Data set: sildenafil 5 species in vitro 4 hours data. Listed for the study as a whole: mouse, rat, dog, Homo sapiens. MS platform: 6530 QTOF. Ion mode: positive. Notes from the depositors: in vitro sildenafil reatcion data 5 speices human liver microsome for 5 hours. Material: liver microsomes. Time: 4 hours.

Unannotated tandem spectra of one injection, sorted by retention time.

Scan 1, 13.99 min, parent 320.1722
266.1590|142 250.8789|38 216.0366|115 202.9056|343 199.9620|35
186.9073|132 184.9291|38 184.8973|63 184.0658|51 182.9110|189
164.0010|38 156.8835|158 140.9557|118 139.9480|32 133.1664|34
125.0656|135 121.0628|102 115.0746|184 103.9097|39 100.1080|41
100.0499|999

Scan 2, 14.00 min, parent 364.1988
275.8664|58 271.1574|55 247.0312|54 242.9724|67 238.1057|87
232.8828|133 215.1100|125 214.8664|161 200.9430|144 186.0948|218
185.0033|293 171.1680|55 171.0419|70 170.9953|423 162.8959|65
136.0592|373 129.0078|999 124.9919|109 102.0566|55 100.0639|80

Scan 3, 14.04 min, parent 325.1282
271.1877|118 262.8698|214 220.9149|519 213.9138|49 202.9645|78
202.9082|504 198.0675|167 197.2159|60 194.9082|312 172.8560|145
133.0970|999 116.9934|844 115.0852|274 111.8882|68

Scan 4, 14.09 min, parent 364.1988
320.1544|85 310.8904|45 297.9767|46 276.8232|143 238.9913|46
220.9131|143 214.8551|999 202.9036|192 188.8111|61 187.9135|105
187.8610|267 167.9662|93 167.9276|435 151.9135|108 136.9314|353
136.1213|45 136.0684|113 136.0438|128 134.9749|46 125.0946|76
125.0554|218 112.8409|53

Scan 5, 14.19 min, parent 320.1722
258.9004|114 220.9167|35 217.0574|33 202.9114|181 198.9291|115
184.8927|125 163.8251|33 151.9934|86 142.9616|30 125.0576|94
118.9726|36 100.1097|62 100.0472|999

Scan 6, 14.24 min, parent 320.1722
313.0154|34 305.2020|35 276.7475|33 228.9135|139 220.9169|151
220.8868|34 217.0344|173 202.9084|33 197.1174|125 185.1564|41
184.8958|88 170.9666|47 163.9680|153 147.9558|47 144.9101|191
140.9998|33 140.9205|127 135.9143|40 128.9387|80 118.9642|202
112.9666|211 100.0463|999

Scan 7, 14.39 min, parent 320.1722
281.2816|50 256.8340|48 231.0864|36 220.9291|202 202.9082|133
197.0956|30 191.0821|73 177.0501|181 171.0715|287 160.9524|35
160.9097|241 156.9130|274 141.9257|86 136.9312|86 130.0784|168
130.0442|36 129.0006|58 125.0570|267 119.0861|138 100.1079|85
100.0496|999

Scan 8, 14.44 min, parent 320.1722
298.6784|40 291.7542|41 271.1853|50 257.9644|58 221.7899|50
220.9210|41 202.9068|862 201.8841|282 200.2099|80 193.0896|88
193.0425|201 177.0828|121 140.0158|41 131.0468|48 131.0097|172
129.9144|41 125.0614|546 122.1062|107 119.0893|97 106.0216|66
101.0451|246 100.0464|999

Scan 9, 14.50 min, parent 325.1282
291.8372|232 233.8830|181 220.9279|82 204.9212|319 202.9070|130
178.1570|49 178.0403|279 175.0931|131 175.0683|235 169.0540|50
161.0795|379 140.9539|58 135.8691|50 131.1309|50 130.9875|999
129.9090|49 129.0051|99 128.9637|74 127.9843|170 122.9740|118
121.9640|164 100.9936|115

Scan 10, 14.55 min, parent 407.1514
300.1098|372 299.1158|999 298.8955|98 283.1166|181 256.1322|751
256.0961|429 255.1267|510 248.8765|320 240.1013|128 227.0903|167
226.0802|246 212.0642|430 211.0805|125 208.0868|181 200.8983|196
200.0771|187 167.1043|294 166.0976|319 163.0466|121 136.0470|242
120.0775|214 116.0622|250

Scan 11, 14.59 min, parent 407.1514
300.1130|179 299.1124|999 283.1344|124 267.0823|69 256.1313|394
255.1257|464 254.8387|176 227.0946|125 226.0789|274 214.0897|197
213.0845|141 212.0559|78 211.0531|208 210.0676|140 198.0853|121
186.1173|71 166.0954|813 162.0085|70 136.0575|200 134.1577|75
123.0772|78 107.0492|124

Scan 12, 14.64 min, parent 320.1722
273.8418|60 212.8623|178 205.2552|38 202.9067|488 199.0421|238
198.9322|107 179.0872|110 176.8226|33 168.9093|54 152.9050|70
144.9105|56 141.0724|164 126.0572|34 121.0379|434 118.9267|94
102.0485|161 101.0544|159 100.0454|999

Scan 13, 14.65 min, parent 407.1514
300.1242|299 299.1153|999 283.1213|239 272.1106|84 270.0397|70
256.1257|120 255.1262|543 243.1280|130 239.0565|68 225.0765|72
212.0641|125 211.0807|67 210.0789|88 201.0884|97 187.0324|81
186.0672|187 171.0784|74 166.0985|234 159.0686|172 137.0604|139
136.0576|152 121.0754|71

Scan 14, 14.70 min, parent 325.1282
317.7833|54 262.8980|101 260.9011|74 222.9504|111 222.9090|223
221.2803|62 220.9582|186 220.9202|403 216.8051|60 215.9209|60
204.8981|302 202.9142|316 186.9412|71 186.8767|999 185.1858|62
184.8897|252 138.1269|152 122.9891|272 120.9556|346 116.9263|252
112.9687|81 110.9952|125

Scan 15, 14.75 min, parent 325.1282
299.0050|60 293.7052|55 282.7218|43 252.8640|57 252.0318|43
244.8904|280 243.8337|152 232.8716|52 231.8648|193 228.8884|215
222.9098|277 220.9298|240 202.9115|999 178.8759|43 176.8902|138
174.1228|43 158.1814|43 141.8712|52 109.9666|217 107.0445|374

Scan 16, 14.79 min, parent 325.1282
312.9933|56 287.2348|56 281.0495|221 262.8722|112 220.9180|999
214.1958|61 206.8165|56 202.9120|232 200.9210|698 192.9379|122
192.8894|468 175.1128|255 172.8682|332 164.9243|90 164.8709|221
136.1202|56 123.1031|111 123.0645|660 105.0348|272 101.0661|113
100.9742|129

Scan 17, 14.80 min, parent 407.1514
300.1171|688 299.1135|999 283.1200|456 282.0825|172 264.8649|105
257.0977|167 255.1183|316 254.0767|121 241.0772|125 238.0924|125
230.0524|171 221.9943|101 212.0745|177 211.0601|191 199.0640|124
176.0788|144 169.0582|84 166.0939|168 158.0495|103 137.0271|86
136.0549|327 117.0431|148

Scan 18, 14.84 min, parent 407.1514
299.1142|999 289.8459|130 283.1172|223 260.9407|238 256.1403|139
255.1605|218 255.1184|662 253.8098|163 241.0686|446 240.0998|316
232.8677|202 226.8779|249 225.0661|296 215.0422|517 190.9088|184
182.8769|254 179.0560|168 177.0008|428 167.0975|227 166.0989|315
159.0543|243 145.0018|195

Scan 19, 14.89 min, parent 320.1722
317.0983|32 312.3456|32 261.9702|33 244.8765|43 240.8393|266
220.9177|493 214.0157|38 213.9606|232 202.9075|237 160.9080|60
157.8966|126 152.9042|119 141.8725|97 125.0585|117 101.0158|43
100.9204|54 100.0442|999

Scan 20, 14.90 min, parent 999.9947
989.4059|70 985.6702|56 946.8837|68 883.2207|55 882.8303|486
877.6492|55 814.2574|109 781.8885|79 759.8563|119 709.2088|55
682.3029|55 652.4827|999 583.4919|61 387.2245|357 366.9962|56
317.3226|76 307.9727|79 302.9278|65 273.2539|55 260.2588|56
223.0506|100 212.8615|88

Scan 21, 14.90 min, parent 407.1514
390.1418|331 300.1166|510 299.1703|123 299.1156|999 286.7936|189
285.1375|123 262.9106|240 256.0934|332 255.1275|496 255.0597|195
242.8666|384 240.1020|695 236.1828|160 226.0887|475 220.9250|133
189.0900|272 186.0661|397 183.0846|126 169.0694|278 136.0524|686
127.9788|135 122.0611|336

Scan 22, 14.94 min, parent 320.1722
296.0723|41 251.1329|41 242.0673|62 222.9797|149 201.9163|51
201.0349|60 196.8587|51 170.8523|49 158.0159|58 140.8231|57
131.0467|41 129.0441|361 105.0713|183 104.9802|41 102.0105|277
100.9089|41 100.0463|999

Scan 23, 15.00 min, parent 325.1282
303.7353|50 261.2063|54 261.1736|75 244.9001|228 238.8136|83
224.0895|235 220.9365|209 220.8736|420 205.0169|58 203.0894|153
202.9113|999 184.9128|174 176.9039|127 169.9021|67 164.9371|47
160.9569|134 141.1768|50 141.0574|410 121.0956|315 119.0482|67
118.9289|83 117.0534|105

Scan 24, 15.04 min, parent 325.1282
275.1765|164 267.9524|61 249.0151|75 212.9002|74 204.9005|330
202.9017|999 202.0973|63 194.8826|328 190.0416|93 180.9054|166
169.2027|72 169.1010|290 167.0698|114 162.0631|134 149.9890|61
141.0709|97 138.9628|339 134.9532|274 124.9335|92 122.9960|204
114.9979|204 109.0360|326

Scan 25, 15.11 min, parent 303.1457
300.2932|99 291.1873|109 222.8868|182 221.1518|144 221.0946|237
198.1085|241 185.0565|357 140.9541|466 139.1105|492 135.1128|201
128.9951|412 128.9413|219 125.9851|142 121.1050|120 118.0782|217
114.9819|126 112.9658|482 109.9868|126 109.0501|259 105.0635|999
101.9837|390 100.0457|647

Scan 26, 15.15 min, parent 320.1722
291.8910|58 276.2234|310 262.8946|119 186.0706|266 184.9062|323
180.8965|157 174.9724|227 173.9052|78 159.1146|562 153.0869|65
153.0544|97 142.9435|97 140.9439|325 133.1001|72 127.0798|58
125.0591|192 109.0997|256 105.0717|109 100.9309|66 100.1229|91
100.0465|999 100.0067|117

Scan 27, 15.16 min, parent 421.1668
303.7936|725 301.1118|154 299.1183|999 287.7891|245 285.1327|487
284.3156|249 283.1221|736 256.1288|244 255.1243|728 254.9206|315
253.8022|162 253.1135|163 241.1138|361 237.0853|400 218.8443|218
213.0846|197 206.0954|228 205.0204|255 204.1009|306 186.0612|667
184.0742|163 135.9882|144

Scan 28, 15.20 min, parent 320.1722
225.8773|81 220.9186|127 202.9136|394 186.9056|100 184.9522|54
184.9006|245 182.9362|297 169.8912|60 156.8781|96 145.0287|102
143.0076|50 142.9217|277 133.9277|132 126.0564|78 125.0879|49
125.0616|88 122.9414|277 120.9491|89 117.0626|191 112.1174|49
108.1365|47 100.0452|999

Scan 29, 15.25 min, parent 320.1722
313.1740|33 309.2976|33 286.1106|34 246.8861|85 238.8745|33
225.8074|35 222.9149|111 210.9010|106 210.8688|228 202.9047|228
190.1031|78 183.9121|121 168.8008|46 145.0096|275 144.9518|155
136.9349|82 125.0570|66 122.8754|52 116.9170|165 109.0992|37
106.1272|33 100.0504|999

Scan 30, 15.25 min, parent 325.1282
322.9251|58 221.0954|75 220.9196|999 209.8619|109 204.8413|64
202.9735|49 202.9215|222 191.8746|48 176.8935|243 165.0216|58
164.8709|84 152.9058|86 147.0867|48 146.1011|146 127.8697|60
123.0695|198 121.0517|99
